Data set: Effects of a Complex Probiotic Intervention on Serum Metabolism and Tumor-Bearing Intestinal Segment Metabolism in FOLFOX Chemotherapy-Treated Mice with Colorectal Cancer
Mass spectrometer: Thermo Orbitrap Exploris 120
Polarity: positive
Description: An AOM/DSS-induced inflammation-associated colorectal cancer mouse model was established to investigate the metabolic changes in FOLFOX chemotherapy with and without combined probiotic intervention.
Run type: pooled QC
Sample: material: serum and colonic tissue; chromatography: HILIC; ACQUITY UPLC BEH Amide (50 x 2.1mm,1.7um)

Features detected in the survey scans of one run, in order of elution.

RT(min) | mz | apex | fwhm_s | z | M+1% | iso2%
1.71 | 205.060 | 7.1e5 | 15 | - | - | -
1.71 | 80.618 | 5.4e5 | 6 | - | - | -
1.71 | 302.215 | 4.6e5 | 5 | - | - | -
1.71 | 711.543 | 3.7e5 | 6 | - | - | -
1.71 | 716.062 | 3.7e5 | 5 | - | - | -
1.71 | 542.358 | 3.6e5 | 5 | - | - | -
1.71 | 356.279 | 3.4e5 | 8 | - | - | -
1.71 | 781.549 | 3.0e5 | 5 | - | - | -
1.71 | 594.346 | 2.9e5 | 6 | - | - | -
1.71 | 383.789 | 2.9e5 | 5 | - | - | -
1.71 | 371.264 | 2.8e5 | 5 | - | - | -
1.72 | 140.002 | 3.1e6 | 28 | - | - | -
1.72 | 184.073 | 2.3e6 | 12 | - | - | -
1.72 | 77.951 | 2.0e6 | 5 | - | - | -
1.72 | 78.398 | 1.8e6 | 3 | - | - | -
1.72 | 739.514 | 1.3e6 | 5 | - | - | -
1.72 | 532.375 | 1.3e6 | 6 | 1 | 26 | -
1.72 | 530.359 | 1.1e6 | 6 | 1 | 36 | -
1.72 | 518.360 | 9.6e5 | 5 | 1 | 29 | -
1.72 | 199.001 | 8.3e5 | 26 | - | - | -
1.72 | 166.051 | 8.0e5 | 17 | - | - | -
1.72 | 1065.846 | 6.6e5 | 4 | 2 | 103 | -
1.72 | 583.300 | 6.1e5 | 5 | - | - | -
1.72 | 199.999 | 5.7e5 | 18 | - | - | -
1.72 | 304.165 | 5.2e5 | 3 | - | - | -
1.72 | 761.629 | 5.1e5 | 5 | - | - | -
1.72 | 391.776 | 4.5e5 | 3 | - | - | -
1.72 | 200.996 | 3.5e5 | 27 | - | - | -
1.72 | 175.896 | 3.5e5 | 6 | - | - | -
1.72 | 713.554 | 3.3e5 | 4 | - | - | -
1.72 | 634.941 | 2.7e5 | 3 | - | - | -
1.72 | 384.290 | 2.5e5 | 4 | - | - | -
1.72 | 78.510 | 2.3e5 | 5 | - | - | -
1.73 | 148.042 | 8.5e5 | 5 | - | - | -
1.73 | 410.290 | 7.7e5 | 6 | - | - | -
1.73 | 516.341 | 5.2e5 | 7 | - | - | -
1.73 | 76.618 | 4.9e5 | 6 | - | - | -
1.73 | 526.329 | 4.3e5 | 9 | - | - | -
1.73 | 607.297 | 3.6e5 | 5 | - | - | -
1.73 | 182.032 | 3.2e5 | 15 | - | - | -
1.73 | 602.393 | 3.0e5 | 5 | - | - | -
1.73 | 222.055 | 2.3e5 | 7 | - | - | -
1.74 | 566.322 | 2.2e6 | 5 | 1 | 27 | -
1.74 | 87.044 | 2.2e6 | 4 | - | - | -
1.74 | 528.341 | 2.0e6 | 6 | 1 | 31 | -
1.74 | 201.087 | 8.4e5 | 7 | - | - | -
1.74 | 1168.894 | 7.9e5 | 4 | 1 | 43 | -
1.74 | 1182.909 | 7.7e5 | 3 | 1 | 76 | -
1.74 | 154.167 | 5.4e5 | 3 | - | - | -
1.74 | 514.328 | 5.0e5 | 5 | - | - | -
1.74 | 104.992 | 5.0e5 | 26 | - | - | -
1.74 | 1011.718 | 4.1e5 | 3 | - | - | -
1.74 | 300.199 | 4.0e5 | 4 | - | - | -
1.75 | 344.279 | 3.3e6 | 5 | 1 | 26 | -
1.75 | 985.701 | 2.4e6 | 3 | 1 | 50 | -
1.75 | 582.294 | 1.6e6 | 6 | - | - | -
1.75 | 1049.692 | 1.0e6 | 5 | - | - | -
1.75 | 148.075 | 8.3e5 | 5 | - | - | -
1.75 | 1166.880 | 6.9e5 | 3 | 1 | 62 | -
1.75 | 1047.675 | 5.8e5 | 4 | - | - | -
1.75 | 75.061 | 4.5e5 | 6 | - | - | -
1.75 | 1051.703 | 3.9e5 | 3 | - | - | -
1.75 | 634.479 | 3.7e5 | 5 | - | - | -
1.75 | 1087.669 | 3.2e5 | 3 | - | - | -
1.75 | 98.975 | 3.1e5 | 24 | - | - | -
1.75 | 697.525 | 3.0e5 | 5 | - | - | -
1.75 | 164.082 | 2.3e5 | 25 | - | - | -
1.76 | 178.133 | 3.1e6 | 5 | - | - | -
1.76 | 1023.676 | 2.6e6 | 4 | 1 | 56 | -
1.76 | 528.307 | 1.5e6 | 6 | 1 | 34 | -
1.76 | 1007.643 | 1.5e6 | 3 | 1 | 62 | -
1.76 | 1009.657 | 1.5e6 | 3 | 1 | 36 | -
1.76 | 969.665 | 1.4e6 | 3 | 1 | 56 | -
1.76 | 971.681 | 1.1e6 | 4 | 1 | 69 | -
1.76 | 142.035 | 9.4e5 | 28 | - | - | -
1.76 | 957.665 | 6.1e5 | 3 | - | - | -
1.76 | 673.529 | 5.3e5 | 6 | - | - | -
1.76 | 130.159 | 4.6e5 | 34 | - | - | -
1.76 | 1065.685 | 4.0e5 | 3 | - | - | -
1.76 | 967.650 | 3.6e5 | 4 | - | - | -
1.76 | 206.077 | 3.2e5 | 10 | - | - | -
1.76 | 512.309 | 3.2e5 | 4 | - | - | -
1.76 | 105.110 | 2.3e5 | 6 | - | - | -
1.77 | 530.324 | 1.9e6 | 5 | 1 | 35 | -
1.77 | 594.450 | 1.1e6 | 5 | 1 | 33 | -
1.77 | 538.396 | 9.8e5 | 3 | - | - | -
1.77 | 560.309 | 8.8e5 | 5 | - | - | -
1.77 | 342.263 | 8.5e5 | 5 | - | - | -
1.77 | 955.648 | 7.2e5 | 3 | 1 | 47 | -
1.77 | 953.634 | 5.7e5 | 3 | - | - | -
1.77 | 510.295 | 5.1e5 | 5 | - | - | -
1.77 | 991.610 | 5.0e5 | 3 | - | - | -
1.77 | 951.615 | 4.9e5 | 3 | - | - | -
1.77 | 376.222 | 3.9e5 | 7 | - | - | -
1.77 | 548.275 | 3.7e5 | 5 | - | - | -
1.77 | 578.311 | 3.2e5 | 3 | - | - | -
1.77 | 70.065 | 3.2e5 | 18 | - | - | -
1.77 | 366.263 | 2.8e5 | 5 | - | - | -
1.77 | 116.078 | 2.5e5 | 3 | - | - | -
1.78 | 542.323 | 2.7e6 | 5 | 1 | 33 | -
1.78 | 1001.689 | 2.3e6 | 4 | 1 | 49 | -
1.78 | 831.692 | 6.1e5 | 4 | 1 | 47 | -
1.78 | 546.302 | 5.8e5 | 8 | - | - | -
1.78 | 887.565 | 5.0e5 | 4 | - | - | -
1.79 | 999.676 | 2.8e6 | 4 | 1 | 48 | -
1.79 | 707.435 | 2.2e6 | 3 | 1 | 37 | -
1.79 | 975.675 | 2.0e6 | 5 | 1 | 40 | -
1.79 | 604.432 | 1.9e6 | 4 | 1 | 32 | -
1.79 | 592.434 | 1.8e6 | 4 | 1 | 34 | -
1.79 | 455.188 | 1.6e6 | 3 | - | - | -
1.79 | 981.622 | 1.1e6 | 4 | 1 | 55 | -
1.79 | 602.417 | 1.1e6 | 5 | 1 | 35 | -
1.79 | 476.313 | 8.1e5 | 6 | - | - | -
1.79 | 989.597 | 7.8e5 | 3 | 1 | 56 | -
1.79 | 627.533 | 7.7e5 | 4 | 1 | 44 | -
1.79 | 120.087 | 6.1e5 | 4 | - | - | -
1.79 | 558.322 | 5.7e5 | 5 | - | - | -
1.79 | 1005.627 | 4.9e5 | 5 | - | - | -
1.79 | 610.408 | 4.5e5 | 5 | - | - | -
1.79 | 510.391 | 4.3e5 | 3 | - | - | -
1.79 | 691.404 | 4.2e5 | 3 | - | - | -
1.79 | 380.147 | 4.0e5 | 8 | - | - | -
1.79 | 909.543 | 4.0e5 | 5 | - | - | -
1.79 | 116.079 | 3.7e5 | 3 | - | - | -
1.79 | 103.069 | 3.6e5 | 3 | - | - | -
1.79 | 562.335 | 3.6e5 | 3 | - | - | -
1.79 | 304.165 | 3.3e5 | 3 | - | - | -
1.80 | 600.401 | 3.0e6 | 4 | 1 | 30 | -
1.80 | 228.098 | 2.3e6 | 5 | - | - | -
1.80 | 301.284 | 2.2e6 | 4 | 1 | 20 | -
1.80 | 925.603 | 2.1e6 | 3 | 1 | 48 | -
1.80 | 983.642 | 2.1e6 | 4 | 1 | 44 | -
1.80 | 979.604 | 1.6e6 | 4 | 1 | 45 | -
1.80 | 915.619 | 1.1e6 | 3 | 1 | 58 | -
1.80 | 941.636 | 1.1e6 | 4 | 1 | 43 | -
1.80 | 965.593 | 8.8e5 | 3 | - | - | -
1.80 | 566.307 | 8.1e5 | 5 | - | - | -
1.80 | 598.387 | 6.0e5 | 5 | - | - | -
1.80 | 923.582 | 5.9e5 | 3 | - | - | -
1.80 | 723.429 | 4.6e5 | 3 | - | - | -
1.80 | 511.386 | 4.1e5 | 3 | - | - | -
1.80 | 996.635 | 4.0e5 | 3 | - | - | -
1.80 | 559.299 | 3.6e5 | 5 | - | - | -
1.80 | 652.417 | 3.4e5 | 3 | - | - | -
1.80 | 184.077 | 3.1e5 | 6 | - | - | -
1.81 | 957.625 | 2.3e6 | 3 | 1 | 46 | -
1.81 | 566.418 | 1.4e6 | 4 | - | - | -
1.81 | 504.307 | 1.2e6 | 5 | - | - | -
1.81 | 745.585 | 1.1e6 | 3 | - | - | -
1.81 | 516.299 | 1.1e6 | 5 | - | - | -
1.81 | 498.288 | 8.8e5 | 4 | - | - | -
1.81 | 939.583 | 7.4e5 | 3 | - | - | -
1.81 | 963.583 | 5.8e5 | 3 | - | - | -
1.81 | 538.280 | 5.6e5 | 7 | - | - | -
1.81 | 100.179 | 5.5e5 | 3 | - | - | -
1.81 | 474.295 | 5.2e5 | 5 | - | - | -
1.81 | 596.371 | 5.2e5 | 3 | - | - | -
1.81 | 829.677 | 5.0e5 | 5 | - | - | -
1.81 | 554.255 | 4.4e5 | 3 | - | - | -
1.81 | 401.275 | 4.3e5 | 5 | - | - | -
1.81 | 618.486 | 3.7e5 | 3 | - | - | -
1.81 | 808.583 | 3.4e5 | 5 | - | - | -
1.81 | 1029.721 | 3.2e5 | 5 | - | - | -
1.81 | 1039.668 | 3.2e5 | 8 | - | - | -
1.83 | 574.386 | 3.6e6 | 4 | 1 | 37 | -
1.83 | 933.628 | 2.4e6 | 6 | 1 | 52 | -
1.83 | 703.539 | 1.9e6 | 7 | - | - | -
1.83 | 953.588 | 1.9e6 | 4 | 1 | 59 | -
1.83 | 889.604 | 1.3e6 | 3 | 1 | 36 | -
1.83 | 492.308 | 1.3e6 | 4 | - | - | -
1.83 | 564.403 | 1.0e6 | 5 | - | - | -
1.83 | 500.254 | 6.3e5 | 5 | - | - | -
1.83 | 606.484 | 4.0e5 | 3 | - | - | -
1.83 | 128.082 | 4.0e5 | 36 | - | - | -
1.83 | 785.586 | 3.2e5 | 5 | - | - | -
1.83 | 701.522 | 2.5e5 | 3 | - | - | -
1.83 | 155.013 | 2.4e5 | 3 | - | - | -
1.84 | 899.587 | 3.6e6 | 3 | 1 | 47 | -
1.84 | 836.543 | 3.2e6 | 5 | 1 | 42 | -
1.84 | 987.676 | 3.1e6 | 3 | 1 | 47 | -
1.84 | 362.113 | 1.2e6 | 4 | - | - | -
1.84 | 484.279 | 9.5e5 | 5 | - | - | -
1.84 | 97.288 | 7.7e5 | 3 | - | - | -
1.84 | 498.414 | 6.7e5 | 5 | - | - | -
1.84 | 328.248 | 6.4e5 | 9 | - | - | -
1.84 | 382.258 | 5.8e5 | 3 | - | - | -
1.84 | 109.575 | 5.1e5 | 4 | - | - | -
1.84 | 582.376 | 4.8e5 | 4 | - | - | -
1.84 | 806.569 | 3.7e5 | 8 | - | - | -
1.84 | 490.269 | 3.6e5 | 6 | - | - | -
1.84 | 89.034 | 3.2e5 | 19 | - | - | -
1.84 | 494.299 | 2.7e5 | 5 | - | - | -
1.85 | 590.454 | 3.0e6 | 4 | 1 | 32 | -
1.85 | 717.554 | 2.6e6 | 5 | 1 | 36 | -
1.85 | 578.453 | 2.1e6 | 3 | 1 | 30 | -
1.85 | 492.367 | 1.8e6 | 4 | - | - | -
1.85 | 985.657 | 1.6e6 | 7 | 1 | 51 | -
1.85 | 840.574 | 9.0e5 | 5 | - | - | -
1.85 | 873.570 | 9.0e5 | 3 | - | - | -
1.85 | 588.343 | 7.7e5 | 3 | - | - | -
